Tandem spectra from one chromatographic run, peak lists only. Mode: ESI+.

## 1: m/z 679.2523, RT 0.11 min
337.104	56
338.107	10
365.135	100
366.138	23

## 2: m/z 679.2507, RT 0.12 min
337.103	55
338.108	13
365.135	100
366.138	27
367.137	3

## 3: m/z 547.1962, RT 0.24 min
233.078	19
337.104	100
338.108	25
339.105	3

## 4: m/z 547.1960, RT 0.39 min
233.078	13
337.104	100
338.108	19

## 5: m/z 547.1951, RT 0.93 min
233.077	14
337.104	100
338.108	13
339.109	5

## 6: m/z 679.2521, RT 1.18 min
337.104	48
338.107	12
365.135	100
366.139	22
367.141	4
391.090	3

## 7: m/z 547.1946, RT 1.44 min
233.077	14
337.104	100
338.107	23
339.113	4

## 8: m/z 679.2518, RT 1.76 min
337.105	57
338.107	12
365.135	100
366.139	21
367.141	3

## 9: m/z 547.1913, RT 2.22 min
233.078	19
337.024	3
337.104	100
338.107	18

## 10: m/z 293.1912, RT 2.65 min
81.069	9
84.081	8
99.044	9
101.022	5
102.091	65
123.117	42
128.105	6
145.049	59
193.139	26
197.009	7
202.107	100
203.112	8
215.001	5
215.026	12
228.121	7

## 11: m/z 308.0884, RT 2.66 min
65.041	4
92.050	6
93.034	13
95.062	13
96.069	17
105.038	4
107.062	6
108.045	18
120.044	50
121.048	5
122.072	13
123.079	68
124.087	100
125.071	8
125.090	7
131.005	3
136.039	29
137.045	3
138.056	10
148.050	50
149.055	5
184.005	43
185.010	3
186.002	3
186.032	15
187.033	4
204.043	76
205.045	8
206.042	7
213.114	10
241.108	67
242.113	7
308.087	14

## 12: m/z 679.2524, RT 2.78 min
337.104	53
338.109	11
365.135	100
366.140	22
367.143	3

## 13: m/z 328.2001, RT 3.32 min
102.089	4
105.034	37
123.115	10
131.002	3
143.096	7
145.050	13
149.060	100
159.062	5
202.108	22
215.021	5
216.118	4

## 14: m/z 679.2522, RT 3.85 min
337.104	46
338.108	9
365.136	100
366.139	20
367.139	3

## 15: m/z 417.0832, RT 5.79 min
107.085	9
119.085	100
120.089	10
135.080	19

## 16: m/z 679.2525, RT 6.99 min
337.105	47
338.109	8
365.136	100
366.138	23

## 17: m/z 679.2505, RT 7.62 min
337.104	56
338.106	10
365.135	100
366.139	23

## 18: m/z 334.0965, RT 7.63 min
105.033	31
149.059	100
150.063	10
179.000	5
197.013	6
215.022	4

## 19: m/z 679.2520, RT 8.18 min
337.104	48
338.108	10
365.135	100
366.139	22
367.138	4

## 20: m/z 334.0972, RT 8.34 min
105.033	23
149.060	100
150.063	12
215.024	6

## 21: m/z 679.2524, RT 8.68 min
337.104	53
338.108	10
365.135	100
366.139	23

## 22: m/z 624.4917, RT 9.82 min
477.988	4
540.006	10
558.016	4
622.029	100

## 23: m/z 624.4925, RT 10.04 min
477.989	4
540.005	11
558.017	4
622.029	100

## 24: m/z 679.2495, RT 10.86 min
337.105	40
338.107	9
365.135	100
366.137	22
367.139	4

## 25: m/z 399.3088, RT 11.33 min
115.965	4
116.969	4
133.975	5
189.007	4
264.104	4
271.111	3
324.650	4
352.678	14
353.183	6
353.679	3
399.307	100

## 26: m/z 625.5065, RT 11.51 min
393.970	3
477.989	4
540.006	14
558.016	4
622.029	100
623.032	24

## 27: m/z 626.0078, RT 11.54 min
313.279	3
341.303	5
433.243	4
541.008	7
559.025	4
622.026	18
623.032	100
624.029	18

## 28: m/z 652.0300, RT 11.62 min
95.088	5
115.962	5
264.271	18
265.269	8
337.106	100
338.109	27
339.111	6
341.310	13
399.239	4

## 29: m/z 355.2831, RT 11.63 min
81.071	5
115.965	7
133.972	5
264.267	6
355.283	100

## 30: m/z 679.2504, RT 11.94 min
337.104	54
338.109	14
365.086	5
365.136	100
366.137	23

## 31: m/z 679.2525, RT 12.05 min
337.105	49
338.106	10
365.135	100
366.140	22

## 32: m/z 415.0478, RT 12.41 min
105.034	29
149.060	100
150.062	9
150.984	11
168.994	3
177.000	4
194.973	5
195.010	6
212.986	13
230.994	5
238.998	18
240.002	4
257.013	4
265.015	5
283.025	26

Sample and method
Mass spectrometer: maXis
Run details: method: C18 RP-UPLC maXis Impact positive mode; run type: blank
Keywords: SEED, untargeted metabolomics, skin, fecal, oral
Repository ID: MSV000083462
